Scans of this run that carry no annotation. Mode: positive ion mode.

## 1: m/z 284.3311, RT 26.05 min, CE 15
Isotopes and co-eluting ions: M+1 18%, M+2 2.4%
m/z (Th) | 284.3308 | 235.2499 | 68.9823 | 69.0999 | 214.9139 | 95.0591 | 106.0749 | 196.0385 | 182.9392 | 225.0724 | 57.0740 | 187.8162 | 250.9236 | 189.2289 | 150.0663 | 186.9228 | 179.0830 | 162.8174 | 241.0284 | 215.0534
Relative intensity | 100 | 4 | 4 | 3 | 3 | 3 | 3 | 2 | 2 | 2 | 2 | 1 | 1 | 1 | 1 | 1 | 1 | 1 | 1 | 1

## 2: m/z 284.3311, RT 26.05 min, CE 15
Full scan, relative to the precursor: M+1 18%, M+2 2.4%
m/z (Th) | 284.3304 | 242.0731 | 83.0818 | 128.0617 | 225.0096 | 149.0853 | 197.0426 | 223.0269 | 80.0488 | 239.1133 | 264.7075 | 179.0757 | 240.1156 | 215.0390 | 257.0667 | 279.9762
Relative intensity | 100 | 4 | 3 | 3 | 2 | 2 | 2 | 2 | 2 | 2 | 2 | 2 | 2 | 1 | 1 | 1

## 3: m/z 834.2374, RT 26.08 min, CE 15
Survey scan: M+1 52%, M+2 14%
m/z (Th) | 281.0507 | 355.0689 | 221.0851 | 356.0658 | 341.0170 | 356.0750 | 266.9996 | 357.0744 | 147.0676 | 282.0548 | 834.2390 | 222.0849 | 283.0481 | 207.0308 | 357.0637 | 342.0206 | 269.0000 | 415.0367 | 73.0469 | 358.0694 | 282.0610 | 281.1635 | 284.0446 | 400.9826 | 343.0112 | 430.0940 | 327.9642 | 223.0834 | 358.0608 | 818.3533 | 355.3387 | 813.6810 | 429.0762 | 460.9554 | 705.2582 | 326.9689
Relative intensity | 100 | 86 | 81 | 65 | 48 | 37 | 36 | 34 | 34 | 33 | 31 | 30 | 26 | 26 | 24 | 21 | 17 | 15 | 14 | 13 | 12 | 12 | 11 | 10 | 9 | 9 | 9 | 9 | 8 | 8 | 8 | 8 | 8 | 8 | 7 | 7

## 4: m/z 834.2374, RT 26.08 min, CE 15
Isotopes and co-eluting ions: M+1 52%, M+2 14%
m/z (Th) | 355.0696 | 356.0696 | 281.0497 | 221.0869 | 282.0519 | 357.0648 | 357.0725 | 266.9992 | 222.0858 | 283.0504 | 834.2421 | 147.0646 | 268.9958 | 415.0375 | 342.0128 | 207.0305 | 326.9693 | 284.0480 | 223.0813 | 341.0128 | 402.9926 | 356.0816 | 430.0906 | 217.9378 | 726.0163 | 823.6842 | 358.0668 | 400.9855 | 341.0248 | 325.9814 | 402.9838 | 418.0361 | 783.7579 | 415.0300 | 225.0438 | 431.0865
Relative intensity | 100 | 84 | 79 | 67 | 52 | 50 | 50 | 41 | 36 | 29 | 25 | 23 | 22 | 22 | 21 | 19 | 12 | 11 | 11 | 11 | 11 | 11 | 10 | 10 | 10 | 10 | 10 | 10 | 9 | 8 | 8 | 8 | 8 | 8 | 7 | 7

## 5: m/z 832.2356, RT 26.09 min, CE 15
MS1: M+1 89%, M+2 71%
m/z (Th) | 355.0697 | 281.0509 | 221.0853 | 356.0697 | 357.0680 | 266.9989 | 341.0181 | 832.2382 | 147.0655 | 207.0334 | 282.0479 | 415.0337 | 283.0459 | 282.0573 | 222.0845 | 417.0364 | 73.0475 | 149.0448 | 400.9904 | 400.9810 | 208.0343 | 818.7260 | 492.6649 | 628.6522 | 436.3730 | 503.1133 | 431.0840 | 148.0657 | 504.1143 | 263.7090 | 505.1035 | 342.0176 | 326.9698 | 429.0809 | 549.0248 | 283.0536
Relative intensity | 100 | 69 | 42 | 39 | 33 | 29 | 28 | 24 | 19 | 14 | 11 | 10 | 9 | 8 | 7 | 6 | 6 | 6 | 5 | 5 | 5 | 4 | 4 | 4 | 4 | 3 | 3 | 3 | 3 | 3 | 3 | 3 | 3 | 3 | 3 | 3

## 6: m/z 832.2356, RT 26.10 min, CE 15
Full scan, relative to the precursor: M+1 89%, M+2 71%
m/z (Th) | 355.0680 | 281.0511 | 221.0849 | 356.0704 | 267.0000 | 341.0175 | 832.2321 | 357.0695 | 283.0497 | 429.0884 | 207.0340 | 282.0480 | 147.0647 | 400.9887 | 415.0328 | 222.0875 | 268.0008 | 326.9612 | 149.0471 | 282.0568 | 326.9698 | 149.0435 | 503.1070 | 417.0289 | 207.0279 | 299.0623 | 223.0837 | 416.0277 | 504.1032 | 148.0678 | 222.0810 | 147.0691 | 239.0985
Relative intensity | 100 | 61 | 47 | 35 | 34 | 21 | 21 | 18 | 11 | 10 | 10 | 7 | 7 | 7 | 7 | 7 | 6 | 6 | 5 | 5 | 5 | 5 | 5 | 4 | 4 | 4 | 4 | 4 | 3 | 3 | 3 | 3 | 3

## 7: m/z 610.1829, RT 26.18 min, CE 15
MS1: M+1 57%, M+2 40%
m/z (Th) | 355.0685 | 267.0018 | 221.0841 | 266.9951 | 281.0508 | 268.9962 | 610.1849 | 283.0479 | 73.0475 | 267.9987 | 357.0605 | 400.9834 | 222.0883 | 283.2631 | 416.1154 | 221.0759 | 306.1974 | 401.9824 | 491.8920 | 356.0685 | 327.9579 | 161.9702 | 250.9695 | 416.2665 | 107.0697 | 192.9846 | 488.1282 | 285.2749 | 564.2148 | 300.0609 | 417.0338 | 147.0684 | 366.1760 | 224.9538 | 346.1436 | 578.1392
Relative intensity | 100 | 55 | 43 | 38 | 30 | 28 | 25 | 21 | 20 | 19 | 16 | 15 | 15 | 14 | 14 | 14 | 14 | 13 | 13 | 13 | 12 | 12 | 12 | 12 | 11 | 11 | 11 | 10 | 10 | 10 | 10 | 9 | 9 | 9 | 9 | 9

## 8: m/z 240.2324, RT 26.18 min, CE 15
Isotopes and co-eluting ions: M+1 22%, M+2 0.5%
m/z (Th) | 240.2301 | 63.0134 | 95.0867 | 198.0967 | 134.1057 | 192.0018 | 115.0546 | 165.0732 | 226.0694 | 207.0335
Relative intensity | 100 | 73 | 70 | 48 | 42 | 42 | 40 | 35 | 33 | 31

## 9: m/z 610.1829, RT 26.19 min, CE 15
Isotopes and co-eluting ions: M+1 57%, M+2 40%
m/z (Th) | 355.0701 | 266.9989 | 281.0487 | 221.0826 | 282.0496 | 356.0697 | 357.0699 | 400.9881 | 400.9777 | 610.1790 | 245.0970 | 252.9652 | 415.0342 | 222.0866 | 321.8512 | 355.1002 | 357.0760 | 592.6016 | 149.0425 | 416.0439 | 524.3943 | 581.2725 | 224.0882 | 414.9513 | 461.0521 | 356.0619 | 418.3159 | 147.0670 | 251.1256 | 401.9814 | 541.5660 | 268.0023 | 300.0608 | 326.9686 | 489.0616 | 109.1033
Relative intensity | 100 | 56 | 47 | 40 | 17 | 15 | 15 | 15 | 14 | 11 | 9 | 8 | 7 | 7 | 7 | 6 | 6 | 6 | 6 | 6 | 6 | 6 | 6 | 6 | 6 | 5 | 5 | 5 | 5 | 5 | 5 | 5 | 5 | 5 | 5 | 5

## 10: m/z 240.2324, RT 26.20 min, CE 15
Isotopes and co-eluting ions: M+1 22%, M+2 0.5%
m/z (Th) | 240.2313 | 185.0573 | 135.1206 | 93.0450 | 132.9390
Relative intensity | 100 | 18 | 15 | 13 | 10

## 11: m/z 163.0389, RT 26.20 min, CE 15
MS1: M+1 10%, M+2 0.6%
m/z (Th) | 148.0370 | 163.0415 | 135.0463 | 131.9279 | 77.0421 | 84.0793
Relative intensity | 100 | 91 | 88 | 72 | 66 | 59

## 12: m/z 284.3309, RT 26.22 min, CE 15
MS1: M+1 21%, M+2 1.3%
m/z (Th) | 284.3315 | 207.1180 | 193.1064 | 145.0777 | 197.1330 | 224.9186 | 165.0729 | 171.1147 | 191.0763 | 93.0701 | 174.0315 | 272.1369 | 187.1160 | 269.3037 | 134.9416 | 213.0931 | 144.0844 | 254.1124 | 268.3040 | 91.0837
Relative intensity | 100 | 3 | 2 | 2 | 2 | 2 | 2 | 2 | 2 | 1 | 1 | 1 | 1 | 1 | 1 | 1 | 1 | 1 | 1 | 1

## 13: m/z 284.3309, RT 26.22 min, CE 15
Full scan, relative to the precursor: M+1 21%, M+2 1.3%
m/z (Th) | 284.3335 | 221.1014 | 227.2004 | 258.1906 | 240.2363 | 95.0889 | 160.0906 | 161.0967 | 189.1243 | 184.9126 | 237.0392 | 257.0636 | 109.0135 | 253.0690 | 225.0551 | 273.0321 | 162.8374 | 262.7910 | 159.1145 | 209.1304 | 268.7683
Relative intensity | 100 | 7 | 7 | 6 | 6 | 6 | 5 | 5 | 5 | 4 | 4 | 4 | 4 | 4 | 4 | 3 | 3 | 3 | 3 | 3 | 3

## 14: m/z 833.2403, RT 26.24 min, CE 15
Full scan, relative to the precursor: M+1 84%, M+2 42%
m/z (Th) | 355.0689 | 281.0495 | 221.0846 | 281.0554 | 357.0673 | 341.0185 | 266.9987 | 282.0508 | 356.0677 | 147.0667 | 400.9824 | 833.2453 | 222.0837 | 73.0476 | 207.0324 | 503.0958 | 750.6177 | 430.0884 | 342.0154 | 833.2339 | 269.0011 | 416.0378 | 401.9845 | 283.0511 | 149.0476 | 356.0796 | 429.0928 | 358.0738 | 326.9649 | 208.0323 | 268.0000 | 222.0900 | 369.7065 | 283.0430 | 429.0820 | 299.0611
Relative intensity | 100 | 66 | 54 | 39 | 34 | 29 | 28 | 24 | 21 | 18 | 14 | 13 | 11 | 11 | 11 | 10 | 9 | 9 | 9 | 9 | 9 | 9 | 7 | 7 | 7 | 6 | 6 | 6 | 6 | 6 | 5 | 5 | 5 | 5 | 4 | 4

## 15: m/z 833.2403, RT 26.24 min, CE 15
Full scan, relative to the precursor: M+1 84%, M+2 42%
m/z (Th) | 355.0694 | 281.0511 | 356.0732 | 221.0854 | 266.9992 | 341.0190 | 833.2360 | 147.0652 | 282.0498 | 357.0640 | 342.0189 | 415.0354 | 222.0853 | 283.0488 | 343.0122 | 416.0370 | 429.0894 | 356.0612 | 268.0021 | 73.0467 | 207.0342 | 281.0420 | 299.0634 | 357.0743 | 327.9661 | 431.0902 | 268.9962 | 326.9630 | 400.9757 | 489.0555 | 223.0871 | 504.1095 | 266.0203 | 345.9769 | 400.9848 | 209.0327
Relative intensity | 100 | 40 | 34 | 31 | 27 | 23 | 16 | 16 | 14 | 13 | 13 | 12 | 11 | 11 | 10 | 10 | 10 | 9 | 9 | 9 | 8 | 6 | 6 | 6 | 5 | 5 | 5 | 4 | 4 | 4 | 3 | 3 | 3 | 3 | 3 | 3

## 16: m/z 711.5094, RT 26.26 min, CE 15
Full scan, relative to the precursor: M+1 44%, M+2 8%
m/z (Th) | 711.5168 | 711.5026 | 527.8053 | 452.8672 | 681.5760 | 528.7531 | 690.8742 | 313.9450 | 473.5188 | 542.2835 | 252.9020 | 386.2615 | 522.9434 | 390.4640 | 533.2040 | 649.2656 | 231.8058 | 603.2835 | 135.0828 | 439.8448 | 265.7628 | 601.5670 | 267.9962 | 445.2485 | 497.1597 | 587.2687 | 135.1149 | 478.5482 | 705.0753 | 253.0237 | 91.0535 | 271.1732 | 375.1919 | 153.0914 | 310.0952 | 500.1320
Relative intensity | 100 | 92 | 55 | 42 | 42 | 41 | 40 | 37 | 37 | 37 | 36 | 36 | 36 | 35 | 35 | 35 | 34 | 34 | 32 | 31 | 31 | 31 | 30 | 29 | 29 | 29 | 28 | 28 | 28 | 27 | 27 | 27 | 27 | 26 | 26 | 26

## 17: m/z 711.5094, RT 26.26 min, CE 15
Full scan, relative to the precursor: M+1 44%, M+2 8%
m/z (Th) | 711.5005 | 711.5099 | 535.9749 | 219.1436 | 407.4240 | 457.3658 | 633.9580 | 292.1663 | 409.2885 | 681.4073 | 694.5119 | 669.7498 | 149.0244 | 121.1043 | 397.3733 | 245.9849 | 446.2255 | 543.0773 | 692.6715 | 151.0774 | 446.9208 | 471.2733 | 209.0923 | 675.5797 | 618.5114 | 653.1880 | 131.0881 | 259.1686 | 534.2269 | 543.5283 | 641.0295 | 658.6873 | 260.8795 | 283.2592 | 490.8027 | 657.5186
Relative intensity | 100 | 56 | 28 | 27 | 26 | 25 | 24 | 23 | 23 | 23 | 23 | 23 | 21 | 19 | 19 | 19 | 18 | 18 | 18 | 18 | 17 | 17 | 17 | 17 | 16 | 16 | 15 | 15 | 15 | 15 | 15 | 15 | 15 | 15 | 15 | 14

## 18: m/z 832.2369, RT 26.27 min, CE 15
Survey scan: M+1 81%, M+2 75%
m/z (Th) | 355.0693 | 281.0516 | 221.0847 | 356.0705 | 341.0192 | 266.9998 | 282.0525 | 147.0676 | 73.0476 | 415.0355 | 832.2443 | 400.9907 | 222.0854 | 341.0121 | 283.0461 | 357.0639 | 400.9785 | 342.0195 | 207.0326 | 832.2285 | 326.9665 | 429.0898 | 268.0010 | 343.0114 | 416.0437 | 670.0685 | 815.6982 | 149.0474 | 440.4450 | 657.7763 | 369.1183 | 357.0723 | 718.6813 | 577.1268 | 227.2240 | 268.9975
Relative intensity | 100 | 59 | 53 | 45 | 28 | 27 | 27 | 19 | 13 | 12 | 12 | 12 | 11 | 11 | 10 | 10 | 10 | 10 | 9 | 9 | 8 | 8 | 6 | 5 | 5 | 5 | 4 | 4 | 4 | 4 | 4 | 4 | 3 | 3 | 3 | 3

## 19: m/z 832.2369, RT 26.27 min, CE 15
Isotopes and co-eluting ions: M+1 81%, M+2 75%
m/z (Th) | 355.0694 | 281.0522 | 221.0850 | 356.0695 | 266.9988 | 357.0687 | 832.2409 | 341.0164 | 147.0660 | 207.0327 | 283.0454 | 400.9808 | 282.0507 | 149.0452 | 222.0898 | 73.0477 | 429.0920 | 326.9673 | 431.0828 | 267.9999 | 415.0383 | 266.9923 | 208.0331 | 358.0676 | 343.0128 | 222.0845 | 342.0157 | 401.9823 | 577.1144 | 147.0619 | 400.9939 | 417.0339 | 503.1089 | 295.1032
Relative intensity | 100 | 56 | 41 | 35 | 30 | 28 | 24 | 16 | 15 | 14 | 12 | 11 | 11 | 10 | 9 | 9 | 8 | 8 | 7 | 7 | 6 | 6 | 6 | 6 | 5 | 4 | 4 | 4 | 4 | 4 | 3 | 3 | 3 | 3

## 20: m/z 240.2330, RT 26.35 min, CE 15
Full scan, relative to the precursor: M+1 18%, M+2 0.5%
m/z (Th) | 134.0988 | 186.0717 | 78.9765 | 92.9914 | 135.0426 | 201.1020 | 86.0686 | 149.0622 | 180.8641 | 235.9113 | 98.9549 | 192.9820 | 205.2250 | 197.2198 | 180.9906 | 126.9255 | 188.1128 | 60.9120 | 116.0638 | 235.2389 | 142.1158 | 184.0318 | 69.0172 | 175.8582 | 144.0791 | 180.8974 | 106.8857 | 119.0343 | 144.8332 | 64.8912 | 93.0126 | 123.0661 | 151.8712 | 68.9183 | 173.0210 | 58.0465
Relative intensity | 100 | 87 | 74 | 59 | 57 | 57 | 54 | 54 | 54 | 53 | 51 | 51 | 51 | 50 | 47 | 46 | 43 | 38 | 38 | 38 | 38 | 35 | 34 | 34 | 32 | 31 | 29 | 29 | 29 | 29 | 28 | 28 | 28 | 26 | 26 | 25

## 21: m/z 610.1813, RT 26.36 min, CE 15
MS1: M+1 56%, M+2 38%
m/z (Th) | 355.0723 | 281.0529 | 221.0837 | 266.9978 | 356.0753 | 355.0646 | 403.9773 | 357.0686 | 147.0631 | 265.0139 | 372.8654 | 401.9753 | 402.9779 | 400.9798 | 73.0480 | 149.0443 | 283.0485 | 351.9218 | 268.9949 | 285.0069 | 327.2825 | 550.3160 | 307.1559 | 548.6406 | 415.0411 | 135.1175 | 321.8237 | 417.0294 | 429.5198 | 478.7204 | 266.9889 | 221.2698 | 248.9880 | 401.9826 | 499.2446 | 385.9590
Relative intensity | 100 | 75 | 69 | 67 | 48 | 46 | 36 | 35 | 34 | 29 | 28 | 25 | 23 | 22 | 20 | 20 | 20 | 17 | 17 | 15 | 15 | 15 | 14 | 14 | 13 | 13 | 13 | 13 | 13 | 13 | 12 | 12 | 12 | 11 | 11 | 11

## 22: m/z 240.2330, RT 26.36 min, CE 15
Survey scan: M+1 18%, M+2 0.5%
m/z (Th) | 240.2363 | 156.0820 | 212.8668 | 84.9585 | 96.0481 | 179.0812 | 212.9612 | 170.9193
Relative intensity | 100 | 57 | 54 | 45 | 34 | 28 | 26 | 18

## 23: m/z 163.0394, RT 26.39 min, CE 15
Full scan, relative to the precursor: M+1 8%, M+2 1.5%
m/z (Th) | 163.0364 | 133.0280 | 71.0850
Relative intensity | 100 | 62 | 47

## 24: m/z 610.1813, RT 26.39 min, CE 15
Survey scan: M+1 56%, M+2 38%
m/z (Th) | 355.0703 | 221.0863 | 281.0518 | 267.0020 | 266.9957 | 357.0703 | 267.9975 | 283.0430 | 356.0682 | 147.0634 | 207.0330 | 318.8976 | 341.0166 | 223.0772 | 147.0695 | 414.3004 | 359.3434 | 490.0626 | 462.8044 | 400.9786 | 267.3024 | 208.0348 | 222.0869 | 417.0350 | 436.6501 | 402.9883 | 149.0456 | 237.0780 | 576.3229 | 74.0486 | 320.1519 | 358.0683 | 610.1846 | 239.0814 | 285.0066 | 356.2058
Relative intensity | 100 | 60 | 41 | 30 | 22 | 22 | 19 | 13 | 13 | 12 | 11 | 10 | 9 | 9 | 9 | 9 | 8 | 8 | 8 | 7 | 7 | 7 | 7 | 6 | 6 | 6 | 6 | 5 | 5 | 5 | 5 | 5 | 5 | 5 | 5 | 5

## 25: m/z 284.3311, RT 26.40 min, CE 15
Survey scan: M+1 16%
m/z (Th) | 284.3303 | 277.8087 | 255.1003 | 109.1011 | 184.0331 | 175.1253 | 183.0251 | 253.9867 | 211.0541 | 185.1290 | 194.9971 | 207.1080 | 254.1058 | 257.0655 | 268.9701 | 208.0806 | 244.0937 | 236.9683 | 121.0669 | 92.9303 | 95.0837 | 97.0595
Relative intensity | 100 | 13 | 7 | 5 | 4 | 3 | 3 | 3 | 3 | 3 | 2 | 2 | 2 | 2 | 2 | 2 | 2 | 2 | 2 | 2 | 2 | 2

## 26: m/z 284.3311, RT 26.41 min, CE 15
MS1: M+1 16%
m/z (Th) | 284.3313 | 160.9818 | 257.0616 | 138.1278 | 139.0548 | 253.0687 | 96.9218 | 252.1795 | 268.3098 | 193.0972 | 239.1147 | 123.0812 | 254.9565 | 165.0709 | 180.0800 | 184.0841 | 240.2319 | 157.0666 | 98.0601 | 219.1832 | 243.9959 | 187.0918 | 140.9170 | 214.9159 | 208.8757
Relative intensity | 100 | 4 | 4 | 3 | 3 | 2 | 2 | 2 | 2 | 2 | 2 | 2 | 2 | 2 | 2 | 2 | 2 | 1 | 1 | 1 | 1 | 1 | 1 | 1 | 1

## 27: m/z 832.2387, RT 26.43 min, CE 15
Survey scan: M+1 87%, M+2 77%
m/z (Th) | 355.0686 | 281.0511 | 221.0841 | 356.0670 | 832.2402 | 266.9969 | 221.0789 | 326.9653 | 207.0322 | 283.0485 | 341.0194 | 282.0501 | 357.0756 | 415.0314 | 73.0478 | 356.0803 | 342.0165 | 429.0859 | 415.0402 | 147.0689 | 147.0636 | 268.0023 | 400.9756 | 268.9971 | 357.0654 | 504.1052 | 267.9963 | 299.0616 | 822.2338 | 343.0206 | 341.0109 | 416.0335 | 328.9619 | 225.0435 | 429.0962 | 267.0092
Relative intensity | 100 | 81 | 52 | 34 | 20 | 16 | 15 | 13 | 13 | 13 | 12 | 12 | 11 | 10 | 10 | 8 | 8 | 7 | 7 | 7 | 7 | 6 | 6 | 6 | 6 | 6 | 6 | 6 | 5 | 5 | 5 | 5 | 5 | 5 | 5 | 5

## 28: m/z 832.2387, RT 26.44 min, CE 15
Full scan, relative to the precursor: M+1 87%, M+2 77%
m/z (Th) | 355.0681 | 281.0504 | 356.0708 | 282.0518 | 221.0822 | 266.9995 | 341.0194 | 221.0869 | 357.0678 | 147.0662 | 207.0318 | 283.0484 | 326.9665 | 832.2383 | 222.0864 | 417.0404 | 73.0475 | 415.0317 | 295.0987 | 149.0432 | 343.0156 | 429.0800 | 505.1020 | 207.0395 | 430.0930 | 415.0429 | 267.9970 | 411.9918 | 416.0414 | 265.0210 | 489.0564 | 75.0437 | 400.9894 | 223.0844
Relative intensity | 100 | 70 | 42 | 35 | 34 | 31 | 28 | 26 | 22 | 18 | 17 | 14 | 12 | 11 | 9 | 9 | 7 | 7 | 5 | 5 | 5 | 4 | 4 | 4 | 4 | 4 | 4 | 4 | 4 | 3 | 3 | 3 | 3 | 3

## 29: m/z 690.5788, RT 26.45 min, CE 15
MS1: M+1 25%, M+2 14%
m/z (Th) | 191.1079 | 205.1241 | 177.1621 | 93.0698 | 177.0919 | 161.0949 | 151.0755 | 177.0876 | 227.1999 | 149.1335 | 375.0683 | 191.1796 | 189.1254 | 81.0703 | 123.1181 | 612.2760 | 262.2239 | 173.0986 | 453.3318 | 193.1261 | 427.3170 | 121.1018 | 301.1845 | 91.0553 | 646.9531 | 215.1450 | 690.5833 | 163.1453 | 175.1483 | 189.0940 | 207.1403 | 608.7948 | 623.4275 | 315.2319 | 187.1155 | 675.5773
Relative intensity | 100 | 99 | 86 | 86 | 83 | 83 | 80 | 73 | 64 | 63 | 62 | 60 | 54 | 52 | 51 | 49 | 47 | 47 | 43 | 40 | 40 | 40 | 39 | 39 | 39 | 38 | 38 | 37 | 37 | 37 | 37 | 35 | 35 | 34 | 34 | 34

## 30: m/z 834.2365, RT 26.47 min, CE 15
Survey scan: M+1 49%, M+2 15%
m/z (Th) | 355.0707 | 221.0843 | 356.0722 | 281.0526 | 357.0645 | 281.0462 | 341.0161 | 266.9980 | 342.0209 | 834.2366 | 282.0533 | 147.0642 | 222.0885 | 356.0626 | 267.9993 | 416.0337 | 207.0339 | 283.0490 | 415.0322 | 343.0114 | 73.0470 | 283.0426 | 147.0686 | 357.0562 | 358.0672 | 431.0855 | 388.0714 | 209.0281 | 400.9921 | 402.9870 | 326.9683 | 223.0835 | 327.9613 | 149.0417 | 564.0960 | 755.0031
Relative intensity | 100 | 50 | 42 | 41 | 38 | 36 | 24 | 21 | 20 | 19 | 17 | 16 | 15 | 15 | 13 | 13 | 12 | 12 | 12 | 12 | 12 | 11 | 11 | 9 | 8 | 8 | 7 | 7 | 7 | 7 | 6 | 6 | 6 | 6 | 6 | 5

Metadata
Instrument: Waters SYNAPT G2-S
